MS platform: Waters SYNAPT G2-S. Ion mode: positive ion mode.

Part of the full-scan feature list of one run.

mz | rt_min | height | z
840.638 | 0.38 | 2.2e4 | 1
570.419 | 0.38 | 2.1e4 | 1
309.278 | 0.38 | 2.1e4 | 1
269.099 | 0.38 | 2.1e4 | 1
359.079 | 0.38 | 2.0e4 | 1
614.446 | 0.38 | 1.8e4 | 1
616.460 | 0.38 | 1.8e4 | 1
572.435 | 0.38 | 1.8e4 | 1
660.487 | 0.38 | 1.8e4 | 1
149.023 | 0.38 | 1.7e4 | -
437.192 | 0.38 | 1.7e4 | 1
244.263 | 0.38 | 1.6e4 | 1
528.409 | 0.38 | 1.6e4 | 1
526.394 | 0.38 | 1.6e4 | 1
415.210 | 0.38 | 1.6e4 | 1
704.513 | 0.38 | 1.5e4 | 1
284.331 | 0.38 | 1.5e4 | 1
520.331 | 0.38 | 1.5e4 | 1
371.227 | 0.38 | 1.4e4 | -
415.253 | 0.38 | 1.4e4 | 1
476.305 | 0.38 | 1.4e4 | 1
313.273 | 0.38 | 1.4e4 | 1
658.472 | 0.38 | 1.3e4 | 1
332.330 | 0.38 | 1.3e4 | 1
884.664 | 0.38 | 1.3e4 | 1
445.367 | 0.38 | 1.3e4 | 1
564.357 | 0.38 | 1.2e4 | 1
319.084 | 0.38 | 1.2e4 | 1
459.279 | 0.38 | 1.2e4 | -
259.063 | 0.38 | 1.1e4 | -
411.361 | 0.38 | 1.1e4 | 1
608.386 | 0.38 | 1.1e4 | 1
748.539 | 0.38 | 1.1e4 | 1
133.086 | 0.38 | 1.1e4 | -
432.279 | 0.38 | 1.0e4 | 1
427.356 | 0.38 | 1.0e4 | 1
503.305 | 0.38 | 9.3e3 | 1
316.320 | 0.38 | 9.3e3 | 1
393.208 | 0.38 | 9.1e3 | 1
484.383 | 0.38 | 8.9e3 | 1
299.058 | 0.38 | 8.7e3 | -
702.498 | 0.38 | 8.6e3 | 1
647.410 | 0.38 | 8.4e3 | 1
928.691 | 0.38 | 8.2e3 | 1
327.200 | 0.38 | 8.2e3 | -
381.297 | 0.38 | 8.1e3 | -
547.330 | 0.38 | 7.9e3 | 1
481.261 | 0.38 | 7.8e3 | 1
272.294 | 0.38 | 7.8e3 | -
119.086 | 0.38 | 7.5e3 | -
177.112 | 0.38 | 7.5e3 | -
652.410 | 0.38 | 7.3e3 | 1
591.355 | 0.38 | 7.0e3 | 1
97.969 | 0.38 | 6.9e3 | -
682.420 | 0.38 | 6.4e3 | 1
387.096 | 0.38 | 6.4e3 | -
261.130 | 0.38 | 6.3e3 | -
792.565 | 0.38 | 5.8e3 | 1
365.105 | 0.38 | 5.7e3 | -
339.198 | 0.38 | 5.7e3 | -
726.446 | 0.38 | 5.7e3 | 1
295.194 | 0.38 | 5.7e3 | -
443.297 | 0.38 | 5.6e3 | -
321.315 | 0.38 | 5.6e3 | -
311.166 | 0.38 | 5.5e3 | -
569.313 | 0.38 | 5.4e3 | -
352.193 | 0.38 | 5.4e3 | -
388.253 | 0.38 | 5.3e3 | -
380.224 | 0.38 | 5.1e3 | -
323.225 | 0.38 | 5.1e3 | -
516.242 | 0.38 | 5.0e3 | 1
341.066 | 0.38 | 5.0e3 | -
770.472 | 0.38 | 5.0e3 | 1
360.362 | 0.38 | 4.8e3 | -
615.421 | 0.38 | 4.6e3 | 1
372.241 | 0.38 | 4.6e3 | -
635.380 | 0.38 | 4.5e3 | 1
553.391 | 0.38 | 4.5e3 | 1
509.367 | 0.38 | 4.5e3 | 1
98.962 | 0.38 | 4.4e3 | -
453.209 | 0.38 | 4.4e3 | -
261.060 | 0.38 | 4.3e3 | -
839.286 | 0.38 | 4.2e3 | 1
621.417 | 0.38 | 4.2e3 | 1
972.716 | 0.38 | 4.2e3 | 1
353.265 | 0.38 | 4.1e3 | -
555.408 | 0.38 | 4.1e3 | -
373.094 | 0.38 | 4.1e3 | -
399.270 | 0.38 | 4.1e3 | -
245.078 | 0.38 | 4.0e3 | -
709.468 | 0.38 | 4.0e3 | -
221.138 | 0.38 | 3.9e3 | -
403.070 | 0.38 | 3.9e3 | -
250.177 | 0.38 | 3.9e3 | -
665.394 | 0.38 | 3.7e3 | 1
641.442 | 0.38 | 3.7e3 | -
511.382 | 0.38 | 3.7e3 | -
465.341 | 0.38 | 3.6e3 | -
540.460 | 0.38 | 3.6e3 | -
679.406 | 0.38 | 3.6e3 | -
614.481 | 0.38 | 3.6e3 | -
823.312 | 0.38 | 3.5e3 | 1
431.351 | 0.38 | 3.5e3 | -
467.356 | 0.38 | 3.4e3 | -
577.342 | 0.38 | 3.4e3 | -
365.156 | 0.38 | 3.4e3 | -
836.592 | 0.38 | 3.4e3 | 1
621.367 | 0.38 | 3.3e3 | 1
702.534 | 0.38 | 3.3e3 | -
443.351 | 0.38 | 3.3e3 | -
430.388 | 0.38 | 3.2e3 | -
643.459 | 0.38 | 3.2e3 | -
678.476 | 0.38 | 3.2e3 | -
590.424 | 0.38 | 3.2e3 | -
731.402 | 0.38 | 3.1e3 | -
310.310 | 0.38 | 3.1e3 | -
570.457 | 0.38 | 3.1e3 | -
634.450 | 0.38 | 3.1e3 | -
217.104 | 0.38 | 3.1e3 | -
301.055 | 0.38 | 3.0e3 | -
393.350 | 0.38 | 3.0e3 | -
265.252 | 0.38 | 3.0e3 | -
637.304 | 0.38 | 3.0e3 | -
285.094 | 0.38 | 3.0e3 | -
181.101 | 0.38 | 3.0e3 | -
440.210 | 0.38 | 2.9e3 | -
555.298 | 0.38 | 2.9e3 | -
723.432 | 0.38 | 2.9e3 | -
593.364 | 0.38 | 2.9e3 | -
599.323 | 0.38 | 2.9e3 | -
402.356 | 0.38 | 2.8e3 | -
266.172 | 0.38 | 2.7e3 | -
440.813 | 0.38 | 2.7e3 | -
578.340 | 0.38 | 2.7e3 | -
283.107 | 0.38 | 2.7e3 | -
790.549 | 0.38 | 2.6e3 | -
687.483 | 0.38 | 2.6e3 | -
709.421 | 0.38 | 2.6e3 | -
505.183 | 0.38 | 2.6e3 | -
511.270 | 0.38 | 2.6e3 | -
642.444 | 0.38 | 2.6e3 | -
447.073 | 0.38 | 2.6e3 | -
381.351 | 0.38 | 2.5e3 | -
723.515 | 0.38 | 2.5e3 | -
637.388 | 0.38 | 2.5e3 | -
281.048 | 0.38 | 2.5e3 | -
413.341 | 0.38 | 2.5e3 | -
541.261 | 0.38 | 2.5e3 | -
790.586 | 0.38 | 2.4e3 | -
591.427 | 0.38 | 2.4e3 | -
284.295 | 0.38 | 2.3e3 | -
534.312 | 0.38 | 2.3e3 | -
265.164 | 0.38 | 2.3e3 | -
556.455 | 0.38 | 2.3e3 | -
445.312 | 0.38 | 2.2e3 | -
336.326 | 0.38 | 2.2e3 | -
368.424 | 0.38 | 2.2e3 | -
303.304 | 0.38 | 2.2e3 | -
352.320 | 0.38 | 2.2e3 | -
397.345 | 0.38 | 2.2e3 | -
688.492 | 0.38 | 2.1e3 | -
421.252 | 0.38 | 2.1e3 | -
343.064 | 0.38 | 2.0e3 | -
445.264 | 0.38 | 2.0e3 | -
458.786 | 0.38 | 2.0e3 | -
1016.743 | 0.38 | 2.0e3 | -
637.469 | 0.38 | 2.0e3 | -
920.649 | 0.38 | 2.0e3 | -
506.315 | 0.38 | 1.9e3 | -
414.760 | 0.38 | 1.9e3 | -
180.175 | 0.38 | 1.9e3 | -
379.304 | 0.38 | 1.9e3 | -
512.428 | 0.38 | 1.8e3 | -
858.525 | 0.38 | 1.7e3 | -
461.361 | 0.38 | 1.7e3 | -
485.359 | 0.38 | 1.7e3 | -
375.092 | 0.38 | 1.6e3 | -
95.086 | 0.38 | 1.6e3 | -
493.352 | 0.38 | 1.6e3 | -
324.195 | 0.38 | 1.5e3 | -
341.304 | 0.40 | 2.8e4 | 1
669.489 | 0.40 | 1.4e4 | 1
581.437 | 0.40 | 1.1e4 | 1
713.515 | 0.40 | 1.1e4 | 1
299.294 | 0.40 | 9.2e3 | 1
429.371 | 0.40 | 9.1e3 | 1
531.349 | 0.40 | 8.6e3 | 1
349.183 | 0.40 | 8.4e3 | -
487.323 | 0.40 | 8.2e3 | 1
437.234 | 0.40 | 8.0e3 | -
305.156 | 0.40 | 7.9e3 | -
395.366 | 0.40 | 7.6e3 | 1
271.263 | 0.40 | 7.6e3 | -
757.541 | 0.40 | 7.4e3 | -
397.382 | 0.40 | 7.2e3 | 1
599.430 | 0.40 | 7.1e3 | 1
758.550 | 0.40 | 7.0e3 | 1
575.375 | 0.40 | 6.2e3 | 1
525.287 | 0.40 | 5.3e3 | -
413.376 | 0.40 | 5.0e3 | 1
619.401 | 0.40 | 4.8e3 | 1
729.490 | 0.40 | 4.8e3 | 1
332.192 | 0.40 | 4.6e3 | -
613.338 | 0.40 | 4.5e3 | -
773.516 | 0.40 | 4.3e3 | -
304.299 | 0.40 | 4.3e3 | -
845.594 | 0.40 | 4.3e3 | 1
597.418 | 0.40 | 4.3e3 | 1
311.294 | 0.40 | 4.2e3 | -
577.132 | 0.40 | 4.1e3 | -
685.467 | 0.40 | 3.9e3 | 1
489.208 | 0.40 | 3.8e3 | -
631.416 | 0.40 | 3.5e3 | -
409.345 | 0.40 | 3.5e3 | -
360.323 | 0.40 | 3.4e3 | -
533.363 | 0.40 | 3.3e3 | -
643.349 | 0.40 | 3.3e3 | -
551.328 | 0.40 | 3.2e3 | -
409.182 | 0.40 | 3.2e3 | -
889.620 | 0.40 | 3.1e3 | -
817.544 | 0.40 | 3.0e3 | -
497.236 | 0.40 | 3.0e3 | -
687.375 | 0.40 | 3.0e3 | -
657.365 | 0.40 | 2.9e3 | -
489.338 | 0.40 | 2.8e3 | -
568.491 | 0.40 | 2.8e3 | -
415.356 | 0.40 | 2.6e3 | -
379.703 | 0.40 | 2.6e3 | -
335.167 | 0.40 | 2.6e3 | -
707.452 | 0.40 | 2.5e3 | -
340.206 | 0.40 | 2.5e3 | -
753.497 | 0.40 | 2.4e3 | -
163.039 | 0.40 | 2.2e3 | -
325.273 | 0.40 | 2.2e3 | -
399.361 | 0.40 | 2.2e3 | -
380.204 | 0.40 | 2.2e3 | -
526.431 | 0.40 | 2.2e3 | -
753.445 | 0.40 | 2.1e3 | -
584.486 | 0.40 | 2.0e3 | -
784.487 | 0.40 | 1.9e3 | -
131.930 | 0.40 | 1.8e3 | -
282.278 | 0.40 | 1.7e3 | -
574.468 | 0.40 | 1.7e3 | -
384.234 | 0.40 | 1.7e3 | -
417.336 | 0.40 | 1.6e3 | -
283.263 | 0.40 | 1.6e3 | -
625.463 | 0.41 | 1.7e4 | 1
685.434 | 0.41 | 1.2e4 | 1
801.568 | 0.41 | 6.8e3 | 1
576.482 | 0.41 | 3.6e3 | 1
537.411 | 0.41 | 3.5e3 | -
371.717 | 0.41 | 2.8e3 | 2
351.201 | 0.41 | 2.4e3 | -
369.351 | 0.41 | 2.0e3 | -
399.324 | 0.41 | 1.6e3 | -
663.452 | 0.43 | 3.9e4 | 1
701.407 | 0.43 | 1.7e4 | 1
607.390 | 0.43 | 8.1e3 | -
537.535 | 0.43 | 1.7e3 | -
392.156 | 0.43 | 1.3e3 | -
406.171 | 0.45 | 1.3e3 | -
637.481 | 0.47 | 2.1e3 | -
565.566 | 0.47 | 1.5e3 | -
616.504 | 0.48 | 1.1e3 | -
137.987 | 0.52 | 1.8e3 | -
175.098 | 0.52 | 1.4e3 | -
203.106 | 0.52 | 1.1e3 | -
233.151 | 0.52 | 7.5e2 | -
427.305 | 0.52 | 6.5e2 | -
172.862 | 0.52 | 5.3e2 | -
114.103 | 0.54 | 4.6e3 | -
140.118 | 0.54 | 2.1e3 | -
123.092 | 0.54 | 1.9e3 | -
653.456 | 0.54 | 1.7e3 | -
156.132 | 0.54 | 1.6e3 | -
125.108 | 0.54 | 1.6e3 | -
183.161 | 0.54 | 9.7e2 | -
166.097 | 0.54 | 6.9e2 | -
217.119 | 0.54 | 6.7e2 | -
168.149 | 0.54 | 6.4e2 | -
181.108 | 0.54 | 6.4e2 | -
408.131 | 0.54 | 6.2e2 | -
123.055 | 0.54 | 5.6e2 | -
180.111 | 0.54 | 5.2e2 | -
164.118 | 0.55 | 1.3e3 | -
135.092 | 0.55 | 1.0e3 | -
202.108 | 0.55 | 8.7e2 | -
176.118 | 0.55 | 8.6e2 | -
205.122 | 0.55 | 6.0e2 | -
208.156 | 0.57 | 1.0e3 | -
220.155 | 0.57 | 8.6e2 | -
183.124 | 0.57 | 7.6e2 | -
123.067 | 0.57 | 7.3e2 | -
666.639 | 0.57 | 6.4e2 | -
193.107 | 0.57 | 6.1e2 | -
245.865 | 0.57 | 4.8e2 | -
180.124 | 0.59 | 2.4e3 | -
137.108 | 0.59 | 2.0e3 | -
167.129 | 0.59 | 1.5e3 | -
139.123 | 0.59 | 1.5e3 | -
193.145 | 0.59 | 1.0e3 | -
121.076 | 0.59 | 9.1e2 | -
222.171 | 0.59 | 9.0e2 | -
99.092 | 0.59 | 8.5e2 | -
204.124 | 0.59 | 8.1e2 | -
169.108 | 0.59 | 6.9e2 | -
138.066 | 0.59 | 6.4e2 | -
205.145 | 0.59 | 5.8e2 | -
157.144 | 0.59 | 5.2e2 | -
113.071 | 0.60 | 5.6e2 | -
206.104 | 0.60 | 5.6e2 | -
575.490 | 0.60 | 5.5e2 | -
94.065 | 0.60 | 5.1e2 | -
105.070 | 0.60 | 4.8e2 | -
174.077 | 0.60 | 4.7e2 | -
188.917 | 0.60 | 4.6e2 | -
83.086 | 0.60 | 4.4e2 | -
196.155 | 0.62 | 1.4e3 | -
166.134 | 0.62 | 1.3e3 | -
128.118 | 0.62 | 1.2e3 | -
216.123 | 0.62 | 7.5e2 | -
123.078 | 0.62 | 6.9e2 | -
231.136 | 0.62 | 6.0e2 | -
135.080 | 0.62 | 5.1e2 | -
420.186 | 0.62 | 5.1e2 | -
368.425 | 0.62 | 5.0e2 | -
469.350 | 0.62 | 4.5e2 | -
370.354 | 0.62 | 4.3e2 | -
90.977 | 0.64 | 5.4e2 | -
638.607 | 0.64 | 5.2e2 | -
666.601 | 0.64 | 4.4e2 | -
580.537 | 0.67 | 7.1e2 | -
577.518 | 0.67 | 5.7e2 | -
817.662 | 0.69 | 7.1e2 | -
283.075 | 0.69 | 7.0e2 | -
89.060 | 0.69 | 5.8e2 | -
719.521 | 0.71 | 7.4e2 | -
848.514 | 0.71 | 5.2e2 | -
218.938 | 0.71 | 4.7e2 | -
175.147 | 0.71 | 4.2e2 | -
146.003 | 0.71 | 4.1e2 | -
451.173 | 0.72 | 6.6e2 | -
479.271 | 0.72 | 4.6e2 | -
92.967 | 0.72 | 4.6e2 | -
213.160 | 0.74 | 5.3e2 | -
348.070 | 0.74 | 5.1e2 | -
393.209 | 0.76 | 5.9e2 | -
414.761 | 0.76 | 4.5e2 | -
259.962 | 0.76 | 4.2e2 | -
209.189 | 0.78 | 5.6e2 | -
373.186 | 0.79 | 7.0e2 | -
436.772 | 0.79 | 5.9e2 | -
202.895 | 0.79 | 3.8e2 | -
332.331 | 0.85 | 3.8e2 | -
123.067 | 0.88 | 4.6e2 | -
